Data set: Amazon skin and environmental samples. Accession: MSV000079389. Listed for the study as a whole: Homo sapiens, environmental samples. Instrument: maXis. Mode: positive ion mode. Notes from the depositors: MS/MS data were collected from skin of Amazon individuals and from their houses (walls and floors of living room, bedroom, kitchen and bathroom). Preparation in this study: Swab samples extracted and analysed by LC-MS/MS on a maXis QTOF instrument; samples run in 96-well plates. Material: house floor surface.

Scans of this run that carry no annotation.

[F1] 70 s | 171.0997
83.0867 Th, 21
84.9596 Th, 21
85.0274 Th, 22
88.9545 Th, 25
95.0504 Th, 23
95.0932 Th, 25
96.0762 Th, 22
97.0647 Th, 20
97.1020 Th, 25
101.0236 Th, 31
102.0212 Th, 21
107.0851 Th, 35
109.0583 Th, 20
124.0755 Th, 24
125.0975 Th, 22
138.0683 Th, 22
147.0589 Th, 24
152.0746 Th, 21
153.0908 Th, 52
155.0011 Th, 21
165.0392 Th, 24
171.1022 Th, 100

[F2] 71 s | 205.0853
116.0022 Th, 48
132.0751 Th, 43
135.1221 Th, 58
142.0396 Th, 48
146.0562 Th, 80
149.0154 Th, 46
151.0417 Th, 68
154.0496 Th, 43
156.0473 Th, 61
161.0336 Th, 54
161.1295 Th, 46
163.1115 Th, 100
165.0111 Th, 42
169.0895 Th, 68
176.0871 Th, 67
178.1173 Th, 50
183.1215 Th, 50
187.0296 Th, 42
187.1144 Th, 42
188.0762 Th, 41
190.0898 Th, 42
193.0948 Th, 45

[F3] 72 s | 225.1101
98.0997 Th, 15
99.0808 Th, 13
109.1009 Th, 26
111.1213 Th, 13
114.9682 Th, 13
119.0171 Th, 13
119.0887 Th, 14
121.1040 Th, 14
127.0047 Th, 13
151.0711 Th, 13
163.1445 Th, 14
165.0685 Th, 14
167.1001 Th, 13
184.0967 Th, 13
192.0691 Th, 17
197.0711 Th, 14
200.9160 Th, 14
207.0643 Th, 13
207.1032 Th, 20
207.1364 Th, 19
208.0943 Th, 15
225.1081 Th, 100

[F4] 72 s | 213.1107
84.9578 Th, 32
95.0888 Th, 33
123.0832 Th, 33
129.0404 Th, 35
133.0978 Th, 31
134.0911 Th, 33
143.9964 Th, 53
150.0295 Th, 38
153.0913 Th, 30
155.0702 Th, 59
155.1111 Th, 31
163.0836 Th, 34
167.0745 Th, 31
169.0928 Th, 34
177.0928 Th, 38
181.0827 Th, 35
190.0662 Th, 36
190.9735 Th, 33
193.0313 Th, 32
195.0973 Th, 52
204.1072 Th, 34
213.1100 Th, 100

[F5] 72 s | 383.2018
107.0805 Th, 21
123.0435 Th, 20
137.0238 Th, 18
143.1055 Th, 18
145.0551 Th, 18
167.0400 Th, 21
181.0853 Th, 22
183.0974 Th, 100
199.0492 Th, 21
209.0806 Th, 27
211.0857 Th, 28
214.0906 Th, 19
223.0922 Th, 77
224.0980 Th, 27
225.0794 Th, 25
225.1092 Th, 45
241.0091 Th, 19
245.0474 Th, 24
283.0054 Th, 18
337.2475 Th, 18
339.0864 Th, 27
367.1481 Th, 20

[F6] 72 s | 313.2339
83.0863 Th, 17
119.0518 Th, 23
149.0692 Th, 23
158.9791 Th, 19
167.0815 Th, 22
168.0616 Th, 16
170.9761 Th, 16
171.0489 Th, 17
171.0671 Th, 31
181.0815 Th, 18
183.0990 Th, 100
189.0661 Th, 21
193.1584 Th, 16
215.0778 Th, 19
220.0717 Th, 26
222.1499 Th, 16
223.1793 Th, 22
229.0806 Th, 20
257.1882 Th, 17
275.0719 Th, 17
284.1102 Th, 17
313.2347 Th, 96

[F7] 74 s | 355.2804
111.0814 Th, 29
147.1192 Th, 27
181.0050 Th, 27
181.0826 Th, 39
183.0997 Th, 100
184.1010 Th, 25
193.0754 Th, 43
194.0878 Th, 32
197.1185 Th, 26
198.1246 Th, 33
211.0600 Th, 25
213.0765 Th, 26
220.0893 Th, 31
221.1583 Th, 25
225.0960 Th, 23
234.1270 Th, 32
267.0789 Th, 24
267.1504 Th, 24
274.1066 Th, 24
297.0687 Th, 29
303.0504 Th, 29
355.2790 Th, 86

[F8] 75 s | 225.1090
83.0156 Th, 28
107.0860 Th, 63
120.0779 Th, 25
125.0985 Th, 29
127.0338 Th, 34
127.1269 Th, 28
137.9632 Th, 26
149.0305 Th, 26
153.0274 Th, 28
159.9672 Th, 27
165.0035 Th, 27
177.0920 Th, 28
180.9596 Th, 26
181.1175 Th, 29
183.0972 Th, 30
184.1210 Th, 26
185.1016 Th, 26
202.9982 Th, 26
207.1519 Th, 27
209.0776 Th, 25
216.0966 Th, 26
225.1084 Th, 100

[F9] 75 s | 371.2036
181.0800 Th, 30
183.0247 Th, 38
183.0983 Th, 100
193.0589 Th, 33
193.0893 Th, 28
196.0399 Th, 36
209.0763 Th, 44
211.0956 Th, 90
213.1059 Th, 39
214.0848 Th, 30
223.0991 Th, 35
225.0871 Th, 29
253.0918 Th, 35
257.0703 Th, 28
262.1183 Th, 29
265.0587 Th, 34
267.1213 Th, 32
272.0928 Th, 35
284.7003 Th, 37
304.0342 Th, 29
329.1335 Th, 36
329.9997 Th, 28

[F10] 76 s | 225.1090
98.9779 Th, 12
111.0703 Th, 9
127.1144 Th, 17
161.1017 Th, 10
162.0544 Th, 9
164.0701 Th, 10
165.0213 Th, 11
165.0520 Th, 9
173.1326 Th, 9
179.9794 Th, 12
183.0731 Th, 9
184.0751 Th, 13
192.0381 Th, 11
196.0704 Th, 10
199.1389 Th, 9
203.0349 Th, 13
206.0373 Th, 10
206.0755 Th, 11
207.1024 Th, 10
209.0819 Th, 18
209.1193 Th, 11
225.1096 Th, 100

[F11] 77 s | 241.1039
96.0489 Th, 23
99.0470 Th, 24
101.0656 Th, 32
125.0251 Th, 21
155.0382 Th, 21
167.0784 Th, 26
172.0775 Th, 24
175.0396 Th, 24
177.0760 Th, 25
178.9966 Th, 20
183.0980 Th, 100
193.0829 Th, 29
199.0379 Th, 25
201.0455 Th, 37
204.0645 Th, 25
205.0853 Th, 26
207.1031 Th, 27
207.1346 Th, 21
217.0379 Th, 25
221.0992 Th, 23
223.1320 Th, 21
225.1467 Th, 24

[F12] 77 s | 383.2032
125.0940 Th, 27
134.0957 Th, 22
139.0816 Th, 25
143.1031 Th, 24
168.0975 Th, 26
183.1015 Th, 100
184.1060 Th, 29
199.0950 Th, 26
209.0668 Th, 26
209.0852 Th, 22
211.0846 Th, 28
216.9917 Th, 22
223.0944 Th, 89
224.0946 Th, 24
225.0732 Th, 41
225.1071 Th, 37
226.1099 Th, 23
265.0133 Th, 27
272.1156 Th, 29
281.0668 Th, 23
368.1124 Th, 24
381.1681 Th, 23

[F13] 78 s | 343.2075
139.0464 Th, 8
159.0517 Th, 8
165.0519 Th, 9
167.0938 Th, 12
171.0280 Th, 8
172.0722 Th, 8
176.1355 Th, 9
181.0807 Th, 13
182.0802 Th, 8
183.0979 Th, 100
184.0999 Th, 20
189.1043 Th, 8
200.0910 Th, 8
203.0680 Th, 9
210.0489 Th, 8
212.0938 Th, 8
244.0959 Th, 8
245.0504 Th, 9
273.0772 Th, 9
301.1429 Th, 9
323.0625 Th, 8
341.1246 Th, 9

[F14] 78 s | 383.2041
123.0831 Th, 30
130.1220 Th, 22
157.0871 Th, 23
165.1260 Th, 22
181.0825 Th, 25
183.0623 Th, 21
183.0993 Th, 85
205.1223 Th, 25
211.0470 Th, 31
211.0874 Th, 24
223.0942 Th, 100
223.1215 Th, 25
225.0731 Th, 52
225.1109 Th, 54
226.1078 Th, 22
234.8789 Th, 22
240.1086 Th, 24
242.1213 Th, 21
268.1279 Th, 26
297.0857 Th, 22
302.1373 Th, 21
339.1258 Th, 28

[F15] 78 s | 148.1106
93.0679 Th, 34
97.0255 Th, 34
97.9874 Th, 24
101.0156 Th, 28
101.0595 Th, 57
103.0720 Th, 27
107.0516 Th, 24
111.0416 Th, 8
113.0660 Th, 31
126.0385 Th, 25
126.1256 Th, 17
129.0516 Th, 33
129.0832 Th, 21
130.0880 Th, 18
131.0844 Th, 36
136.1640 Th, 16
148.1115 Th, 100

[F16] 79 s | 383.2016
143.1102 Th, 23
157.0886 Th, 20
181.0805 Th, 27
183.1013 Th, 87
197.0750 Th, 22
199.0905 Th, 24
201.0840 Th, 20
203.1057 Th, 21
211.0882 Th, 48
222.0757 Th, 21
222.1083 Th, 21
223.0931 Th, 100
224.0950 Th, 32
225.0778 Th, 21
225.1090 Th, 76
227.1168 Th, 21
233.0331 Th, 22
239.0409 Th, 21
251.1314 Th, 23
253.0980 Th, 25
296.1374 Th, 22
315.2280 Th, 26

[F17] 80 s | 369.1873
157.0921 Th, 22
172.0957 Th, 25
177.0946 Th, 26
183.0997 Th, 89
195.1073 Th, 23
206.0916 Th, 36
207.0529 Th, 22
207.0982 Th, 26
209.0532 Th, 22
209.0798 Th, 100
209.1152 Th, 38
211.0911 Th, 44
213.1084 Th, 36
215.0398 Th, 24
236.1145 Th, 22
243.0667 Th, 23
270.1090 Th, 22
284.1034 Th, 22
317.0909 Th, 21
341.2386 Th, 22
352.9646 Th, 23
367.1937 Th, 28

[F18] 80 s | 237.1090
117.0860 Th, 55
125.1007 Th, 63
134.0957 Th, 44
166.0829 Th, 54
167.0810 Th, 44
171.0827 Th, 100
180.0811 Th, 52
181.0112 Th, 46
181.0879 Th, 46
182.0845 Th, 51
193.0368 Th, 43
195.0612 Th, 51
197.0850 Th, 49
206.0545 Th, 69
206.1001 Th, 48
209.0216 Th, 46
212.9894 Th, 53
215.1360 Th, 51
219.1671 Th, 52
221.0873 Th, 56
221.1139 Th, 56
225.0662 Th, 46

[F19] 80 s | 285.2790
85.0256 Th, 31
97.0628 Th, 33
105.0331 Th, 36
121.0996 Th, 34
131.1036 Th, 35
139.1145 Th, 35
153.0495 Th, 32
159.1395 Th, 34
172.1010 Th, 37
180.0888 Th, 36
182.0497 Th, 35
198.1050 Th, 48
211.0904 Th, 43
215.0486 Th, 31
215.0894 Th, 30
221.0785 Th, 33
244.0715 Th, 38
249.0125 Th, 33
251.0968 Th, 38
251.1624 Th, 35
261.0604 Th, 34
285.2823 Th, 100

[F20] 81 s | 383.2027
143.1088 Th, 37
167.0014 Th, 33
170.0727 Th, 49
171.0853 Th, 36
181.0946 Th, 41
181.1308 Th, 29
183.0982 Th, 100
195.1112 Th, 37
207.1118 Th, 30
209.0772 Th, 44
210.0893 Th, 29
221.0730 Th, 43
223.0917 Th, 81
224.0991 Th, 42
225.0783 Th, 47
225.1100 Th, 48
226.0695 Th, 41
227.0887 Th, 56
253.1202 Th, 31
298.1251 Th, 29
319.1369 Th, 31
334.7476 Th, 29

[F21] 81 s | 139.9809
82.0115 Th, 29
90.0397 Th, 17
94.0757 Th, 20
95.0873 Th, 28
97.0641 Th, 90
98.9558 Th, 19
98.9898 Th, 17
99.0788 Th, 21
107.0311 Th, 22
108.0206 Th, 27
111.0835 Th, 27
114.0958 Th, 20
115.9658 Th, 21
116.9648 Th, 45
117.0357 Th, 28
118.0410 Th, 27
123.0435 Th, 21
123.0770 Th, 53
125.0318 Th, 23
127.0539 Th, 30
130.0609 Th, 19
139.9807 Th, 100

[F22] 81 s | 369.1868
86.0995 Th, 42
107.0475 Th, 30
125.0585 Th, 32
144.9953 Th, 32
149.1007 Th, 31
176.0722 Th, 30
181.0826 Th, 61
183.1008 Th, 100
184.1037 Th, 29
195.0709 Th, 35
199.0912 Th, 53
209.0775 Th, 45
209.1092 Th, 32
211.0943 Th, 63
223.0901 Th, 39
239.0809 Th, 30
253.0570 Th, 41
271.1556 Th, 30
272.1190 Th, 30
285.1700 Th, 30
352.1808 Th, 32
367.2090 Th, 52

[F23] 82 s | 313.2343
107.0825 Th, 27
143.1008 Th, 22
149.0231 Th, 24
155.0680 Th, 21
157.0050 Th, 28
157.0838 Th, 25
183.0988 Th, 47
184.1050 Th, 21
187.0813 Th, 23
187.1140 Th, 23
199.1094 Th, 21
200.0490 Th, 26
201.0992 Th, 21
208.1373 Th, 22
213.1143 Th, 27
229.0625 Th, 21
236.0872 Th, 24
248.1694 Th, 27
277.1796 Th, 26
279.0728 Th, 23
285.0694 Th, 23
313.2379 Th, 100

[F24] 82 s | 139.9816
83.0464 Th, 30
93.0346 Th, 29
93.0619 Th, 29
95.0481 Th, 27
95.0837 Th, 48
97.0642 Th, 100
97.9915 Th, 21
98.0938 Th, 20
98.9565 Th, 23
100.9517 Th, 27
109.0417 Th, 33
109.0708 Th, 31
111.9696 Th, 20
113.0640 Th, 29
113.0973 Th, 49
115.9765 Th, 33
116.0943 Th, 25
116.9656 Th, 23
121.0259 Th, 51
123.0783 Th, 35
134.9720 Th, 21
139.9813 Th, 23

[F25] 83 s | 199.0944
91.0499 Th, 12
95.0520 Th, 14
97.0648 Th, 15
99.0432 Th, 16
112.0916 Th, 14
119.0853 Th, 14
121.0602 Th, 12
122.0751 Th, 16
124.0423 Th, 15
132.0021 Th, 12
135.0736 Th, 13
153.0928 Th, 15
155.0605 Th, 14
162.9796 Th, 14
164.1186 Th, 14
167.0528 Th, 18
167.0708 Th, 12
181.0869 Th, 32
187.0433 Th, 12
188.0697 Th, 18
191.0395 Th, 13
199.0924 Th, 100

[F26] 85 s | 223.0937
95.0481 Th, 15
96.0820 Th, 17
97.9698 Th, 15
98.9759 Th, 18
99.0452 Th, 17
108.0330 Th, 17
111.0793 Th, 20
121.0405 Th, 14
146.9938 Th, 16
149.0424 Th, 15
149.0959 Th, 25
150.1342 Th, 17
161.0992 Th, 20
170.0182 Th, 17
170.0415 Th, 18
172.1531 Th, 14
179.1163 Th, 21
180.0914 Th, 14
205.0369 Th, 14
205.0762 Th, 19
205.1339 Th, 14
223.0922 Th, 100

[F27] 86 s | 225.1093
97.9639 Th, 15
101.0536 Th, 16
111.1150 Th, 15
123.0391 Th, 14
137.0913 Th, 16
141.0581 Th, 21
141.9520 Th, 17
145.1006 Th, 16
151.0773 Th, 21
159.9683 Th, 25
164.1058 Th, 16
165.0878 Th, 14
169.1148 Th, 17
173.0987 Th, 15
183.0970 Th, 18
189.1269 Th, 18
190.0159 Th, 21
196.1094 Th, 22
206.0802 Th, 15
207.1032 Th, 17
214.0644 Th, 16
225.1129 Th, 100

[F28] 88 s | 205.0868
87.0453 Th, 60
97.0647 Th, 61
113.0573 Th, 48
116.0621 Th, 55
123.0788 Th, 55
125.0985 Th, 62
127.0360 Th, 53
138.1220 Th, 48
141.0899 Th, 50
145.0599 Th, 55
155.0531 Th, 48
161.0588 Th, 49
169.0854 Th, 69
172.1035 Th, 48
187.0568 Th, 55
187.0997 Th, 95
188.0687 Th, 100
188.1078 Th, 50
189.0814 Th, 90
190.0909 Th, 56
193.0754 Th, 87
205.0878 Th, 57

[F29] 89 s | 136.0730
89.0557 Th, 51
91.0498 Th, 55
97.9924 Th, 50
107.0475 Th, 65
109.0665 Th, 46
109.1039 Th, 52
116.9591 Th, 84
119.0474 Th, 67
119.8623 Th, 77
121.8753 Th, 49
126.0453 Th, 96
136.0701 Th, 100

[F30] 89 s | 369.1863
123.0633 Th, 14
133.0892 Th, 15
135.0759 Th, 12
163.0810 Th, 14
176.0775 Th, 15
180.0876 Th, 11
181.0805 Th, 17
183.1008 Th, 100
194.0850 Th, 14
195.0972 Th, 14
197.0858 Th, 12
199.0959 Th, 15
202.0842 Th, 12
202.9981 Th, 12
209.0781 Th, 53
210.0809 Th, 23
217.1117 Th, 15
243.0445 Th, 12
276.1279 Th, 14
299.1556 Th, 12
313.6768 Th, 12
351.2684 Th, 12
